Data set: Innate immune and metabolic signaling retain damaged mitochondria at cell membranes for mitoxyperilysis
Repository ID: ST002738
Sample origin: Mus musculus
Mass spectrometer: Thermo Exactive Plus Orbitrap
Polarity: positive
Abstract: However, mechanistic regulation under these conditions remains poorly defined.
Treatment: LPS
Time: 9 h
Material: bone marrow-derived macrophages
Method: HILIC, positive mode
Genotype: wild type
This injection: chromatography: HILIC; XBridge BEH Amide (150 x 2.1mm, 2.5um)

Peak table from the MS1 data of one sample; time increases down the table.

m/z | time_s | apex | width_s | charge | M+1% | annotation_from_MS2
123.0788 | 7 | 7.7e7 | 9 | 1 | 7 |
82.0524 | 7 | 5.5e7 | 9 | 1 | 4 |
271.2621 | 7 | 1.8e7 | 9 | 1 | 17 | C17H35O2+
167.0924 | 7 | 4.8e6 | 9 | - | - |
149.0819 | 7 | 4.3e6 | 9 | - | - |
297.2775 | 7 | 3.6e6 | 9 | - | - |
98.0712 | 43 | 1.3e7 | 63 | 1 | 4 | C4H8N3+
99.0551 | 43 | 9.2e6 | 63 | 1 | 5 |
81.0446 | 46 | 3.7e7 | 59 | 1 | 4 |
125.0819 | 59 | 4.1e6 | 14 | 1 | 6 |
70.0651 | 61 | 4.6e7 | 14 | - | - |
193.1697 | 61 | 1.7e7 | 14 | 1 | 12 | C12H21N2+
169.1697 | 61 | 1.1e7 | 14 | 1 | 9 | C10H21N2+
143.1541 | 61 | 7.1e6 | 11 | 1 | 9 |
171.1853 | 61 | 5.0e6 | 14 | - | - |
212.2117 | 61 | 4.0e6 | 14 | 1 | 15 |
176.1054 | 64 | 1.3e7 | 11 | - | - |
101.0708 | 64 | 1.1e7 | 20 | 1 | 3 |
135.0789 | 64 | 1.1e7 | 14 | - | - |
119.0814 | 64 | 5.9e6 | 14 | - | - |
107.0603 | 64 | 5.5e6 | 25 | - | - |
112.0630 | 64 | 4.1e6 | 14 | - | - |
124.0867 | 71 | 3.1e8 | 50 | 1 | 7 |
123.0790 | 71 | 1.9e8 | 25 | 1 | 7 |
82.0524 | 71 | 1.6e8 | 25 | 1 | 4 |
85.0395 | 71 | 3.7e7 | 14 | 1 | 3 |
107.0701 | 71 | 1.5e7 | 68 | 1 | 4 |
60.0446 | 71 | 1.1e7 | 61 | - | - |
100.0630 | 71 | 6.4e6 | 11 | 1 | 6 |
72.0682 | 71 | 4.6e6 | 11 | - | - |
163.0976 | 75 | 1.1e7 | 16 | - | - |
83.0602 | 75 | 6.9e6 | 34 | - | - | C4H7N2+
140.0817 | 75 | 6.4e6 | 50 | - | - |
271.2623 | 77 | 5.0e7 | 25 | 1 | 18 | C17H35O2+
167.0925 | 77 | 2.0e7 | 25 | - | - |
84.0555 | 77 | 1.7e7 | 25 | - | - |
149.0820 | 77 | 1.5e7 | 25 | - | - |
297.2778 | 77 | 1.3e7 | 25 | 1 | 20 |
67.0291 | 77 | 1.1e7 | 25 | - | - |
179.0925 | 77 | 1.1e7 | 25 | - | - | C8H11N4O+
161.0819 | 77 | 9.7e6 | 25 | - | - |
139.0739 | 77 | 8.2e6 | 25 | - | - |
125.0828 | 77 | 5.3e6 | 47 | - | - |
98.0473 | 77 | 5.3e6 | 25 | - | - |
202.1084 | 77 | 5.1e6 | 25 | - | - |
68.0495 | 77 | 3.6e6 | 29 | - | - |
139.1228 | 82 | 5.6e7 | 124 | 1 | 9 | C8H15N2+
208.1804 | 82 | 5.2e7 | 16 | 1 | 13 | C12H22N3+
70.0651 | 82 | 5.0e7 | 14 | 1 | 4 |
72.0807 | 82 | 4.5e7 | 16 | 1 | 4 |
116.1069 | 82 | 3.4e7 | 431 | 1 | 7 | C6H14NO+
167.1541 | 82 | 3.2e7 | 441 | 1 | 10 | C10H19N2+
210.1961 | 82 | 2.8e7 | 135 | 1 | 13 | C12H24N3+
98.0963 | 82 | 2.5e7 | 16 | 1 | 6 |
126.1275 | 82 | 1.5e7 | 11 | 1 | 7 |
100.1119 | 82 | 1.1e7 | 11 | 1 | 6 | C6H14N+
156.1745 | 82 | 1.1e7 | 14 | - | - | C10H22N+
169.1697 | 82 | 1.0e7 | 14 | 1 | 10 | C10H21N2+
145.1698 | 82 | 9.8e6 | 196 | 1 | 8 | C8H21N2+
154.1588 | 82 | 9.2e6 | 11 | 1 | 9 |
141.1385 | 82 | 8.7e6 | 137 | 1 | 9 | C8H17N2+
195.1853 | 82 | 8.2e6 | 16 | 1 | 12 | C12H23N2+
152.1432 | 82 | 7.9e6 | 11 | 1 | 9 | C10H18N+
144.1382 | 82 | 7.9e6 | 167 | - | - | C8H18NO+
143.1541 | 82 | 7.7e6 | 11 | 1 | 8 |
185.1646 | 82 | 6.9e6 | 155 | 1 | 10 | C10H21N2O+
125.1072 | 82 | 6.0e6 | 164 | - | - |
118.1225 | 82 | 5.9e6 | 155 | 1 | 6 |
157.1697 | 82 | 5.9e6 | 14 | - | - |
171.1853 | 82 | 5.5e6 | 11 | 1 | 9 |
86.0963 | 82 | 5.5e6 | 14 | 1 | 4 |
212.2117 | 82 | 3.9e6 | 16 | - | - |
81.0446 | 93 | 3.7e7 | 38 | 1 | 5 |
85.0395 | 93 | 2.7e7 | 16 | 1 | 3 |
98.0712 | 93 | 1.3e7 | 20 | - | - |
60.0446 | 93 | 7.4e6 | 41 | - | - |
100.0630 | 93 | 6.1e6 | 16 | - | - |
72.0682 | 93 | 4.0e6 | 16 | - | - |
123.0790 | 100 | 1.1e8 | 36 | 1 | 7 |
82.0524 | 100 | 7.8e7 | 36 | 1 | 4 |
67.0291 | 100 | 4.6e6 | 16 | - | - |
139.0739 | 113 | 3.6e6 | 38 | - | - |
167.0925 | 116 | 7.9e6 | 18 | 1 | 6 |
84.0555 | 116 | 6.8e6 | 13 | - | - |
149.0820 | 116 | 4.8e6 | 18 | - | - |
123.0790 | 140 | 1.4e8 | 25 | 1 | 7 |
82.0524 | 140 | 1.0e8 | 25 | 1 | 4 |
81.0447 | 140 | 3.6e7 | 92 | - | - |
163.0976 | 140 | 1.1e7 | 63 | 1 | 9 |
167.0925 | 140 | 9.3e6 | 20 | 1 | 7 |
149.0820 | 140 | 8.2e6 | 20 | - | - |
83.0603 | 140 | 7.0e6 | 173 | - | - | C4H7N2+
67.0291 | 140 | 6.6e6 | 20 | - | - |
139.0739 | 140 | 5.2e6 | 25 | 1 | 6 |
140.0817 | 140 | 5.1e6 | 63 | - | - |
100.0630 | 172 | 4.6e6 | 36 | 1 | 5 |
163.0388 | 188 | 5.7e6 | 16 | 1 | 8 |
84.0555 | 188 | 4.9e6 | 29 | - | - |
309.1111 | 190 | 1.0e8 | 16 | 1 | 21 | C19H17O4+
354.1688 | 190 | 1.1e7 | 13 | 1 | 21 | C21H24NO4+
382.2001 | 190 | 7.1e6 | 16 | 1 | 23 |
684.2001 | 210 | 5.2e6 | 9 | 1 | 53 |
610.1820 | 212 | 4.9e7 | 11 | 1 | 55 |
708.5089 | 212 | 1.7e7 | 11 | 1 | 49 |
663.4519 | 212 | 1.4e7 | 11 | 1 | 46 |
536.1649 | 212 | 1.3e7 | 9 | 1 | 38 |
736.5404 | 212 | 1.0e7 | 11 | 1 | 46 |
638.2135 | 212 | 7.3e6 | 11 | 1 | 51 |
680.4773 | 212 | 3.9e6 | 9 | 1 | 45 |
357.2135 | 226 | 4.6e6 | 16 | 2 | 30 |
430.2425 | 228 | 8.4e7 | 9 | 1 | 23 | C21H36NO8+
312.3251 | 228 | 6.8e6 | 9 | 1 | 17 |
323.1268 | 230 | 4.6e6 | 9 | - | - | Pyranocoumarin, C20H18O4 [M+H]+
85.0395 | 233 | 2.8e7 | 34 | - | - |
100.0630 | 233 | 5.3e6 | 34 | - | - |
326.3407 | 233 | 4.1e6 | 9 | - | - |
72.0682 | 233 | 3.7e6 | 25 | - | - |
298.3094 | 235 | 6.9e6 | 9 | - | - | C19H40NO+
203.1387 | 239 | 9.1e6 | 7 | - | - | C9H19N2O3+
421.3162 | 244 | 2.2e7 | 7 | 1 | 26 |
293.1950 | 244 | 1.5e7 | 9 | 1 | 13 | C14H29O6+
376.2583 | 244 | 1.1e7 | 7 | - | - | C21H34N3O3+
338.2526 | 244 | 9.3e6 | 9 | 1 | 17 |
310.2214 | 244 | 4.2e6 | 16 | 1 | 13 |
393.2849 | 246 | 1.7e7 | 7 | - | - |
449.3476 | 246 | 1.5e7 | 9 | 1 | 24 |
101.0596 | 246 | 1.2e7 | 11 | 1 | 5 |
279.1794 | 246 | 6.8e6 | 16 | 1 | 13 |
280.2110 | 248 | 1.1e7 | 9 | - | - | C13H30NO5+
235.1534 | 248 | 1.1e7 | 9 | - | - | C11H23O5+
221.1379 | 248 | 9.1e6 | 16 | - | - |
266.1954 | 248 | 4.9e6 | 18 | 1 | 13 |
87.0440 | 248 | 4.1e6 | 16 | - | - |
172.1330 | 253 | 1.9e7 | 9 | - | - | C9H17NO2 [M+H]+
324.2370 | 253 | 5.5e6 | 16 | 1 | 15 | C15H34NO6+
207.1224 | 257 | 3.8e6 | 9 | - | - |
294.2266 | 260 | 4.8e6 | 9 | - | - | C14H32NO5+
249.1690 | 260 | 3.7e6 | 11 | - | - |
154.1225 | 260 | 3.6e6 | 9 | - | - |
109.1011 | 262 | 8.2e6 | 9 | - | - |
115.0753 | 264 | 5.1e6 | 11 | 1 | 7 |
191.1276 | 266 | 1.6e7 | 9 | 1 | 10 | C9H19O4+
236.1851 | 266 | 1.2e7 | 9 | 1 | 12 |
468.4401 | 273 | 4.1e6 | 9 | 1 | 32 |
185.1282 | 275 | 9.5e6 | 9 | - | - |
221.1047 | 275 | 8.3e6 | 11 | 1 | 8 |
440.4087 | 275 | 6.8e6 | 9 | 1 | 26 | C27H54NO3+
127.0864 | 275 | 4.7e6 | 9 | - | - |
84.0555 | 277 | 5.2e6 | 9 | - | - |
483.6455 | 277 | 3.8e6 | 9 | 3 | 82 |
415.2104 | 282 | 8.4e7 | 9 | 1 | 27 |
460.2684 | 282 | 7.6e7 | 9 | 1 | 29 | C26H38NO6+
432.2369 | 282 | 3.9e7 | 9 | 1 | 27 |
488.2997 | 282 | 2.6e7 | 9 | 1 | 31 |
309.2262 | 282 | 1.4e7 | 9 | 1 | 16 | C15H33O6+
119.0854 | 282 | 9.0e6 | 11 | 1 | 10 |
441.7868 | 282 | 7.1e6 | 9 | 2 | 50 |
354.2839 | 282 | 6.6e6 | 9 | 1 | 18 |
846.4381 | 282 | 5.2e6 | 9 | 1 | 45 |
294.8600 | 282 | 4.7e6 | 9 | 3 | 46 |
281.1375 | 282 | 4.6e6 | 22 | 1 | 17 | C15H21O5+
251.1846 | 284 | 5.0e7 | 11 | 1 | 12 |
296.2422 | 284 | 1.6e7 | 11 | 1 | 13 |
273.1664 | 284 | 4.3e6 | 13 | 1 | 11 |
300.1978 | 286 | 2.3e7 | 7 | 2 | 32 |
599.3889 | 286 | 1.1e7 | 7 | 1 | 29 |
274.2118 | 286 | 8.4e6 | 9 | - | - |
246.1806 | 286 | 6.1e6 | 9 | - | - |
201.1231 | 286 | 5.3e6 | 9 | - | - |
124.0868 | 291 | 2.6e8 | 13 | 1 | 7 |
271.2624 | 291 | 1.9e7 | 38 | - | - | C17H35O2+
167.0926 | 291 | 7.7e6 | 11 | 1 | 7 |
99.0552 | 291 | 6.7e6 | 13 | - | - |
149.0820 | 291 | 5.8e6 | 11 | 1 | 7 |
67.0291 | 291 | 5.2e6 | 9 | - | - |
297.2779 | 291 | 4.6e6 | 38 | - | - |
140.0817 | 291 | 3.7e6 | 40 | 1 | 8 |
316.2108 | 293 | 2.0e8 | 9 | 1 | 17 |
199.1439 | 293 | 5.5e6 | 11 | 1 | 11 | C10H19N2O2+
122.0963 | 295 | 1.7e7 | 9 | 1 | 8 |
300.1977 | 295 | 1.2e7 | 9 | 2 | 31 |
599.3888 | 295 | 4.6e6 | 9 | - | - |
146.1174 | 298 | 1.3e7 | 7 | - | - | C7H16NO2+
86.0963 | 298 | 4.9e6 | 11 | - | - |
352.2319 | 300 | 6.0e6 | 11 | 1 | 17 |
111.1167 | 302 | 1.1e7 | 9 | - | - | C8H15+
295.2106 | 302 | 1.0e7 | 9 | 1 | 13 | C14H31O6+
340.2682 | 302 | 5.2e6 | 9 | 1 | 14 |
84.0555 | 304 | 5.7e6 | 9 | - | - |
67.0291 | 304 | 4.8e6 | 9 | - | - |
237.1691 | 307 | 3.4e7 | 11 | 1 | 11 | C11H25O5+
85.0395 | 307 | 2.7e7 | 9 | - | - |
282.2267 | 307 | 1.4e7 | 11 | 1 | 14 |
100.0630 | 307 | 5.4e6 | 9 | - | - |
72.0682 | 307 | 4.3e6 | 7 | - | - |
193.1433 | 309 | 8.0e7 | 7 | 1 | 10 |
187.1439 | 309 | 7.5e7 | 7 | - | - | C9H19N2O2+
316.2109 | 309 | 7.3e7 | 11 | 1 | 17 | C16H30NO5+
238.2007 | 309 | 4.4e7 | 7 | - | - | C11H28NO4+
117.0909 | 309 | 1.6e7 | 7 | - | - |
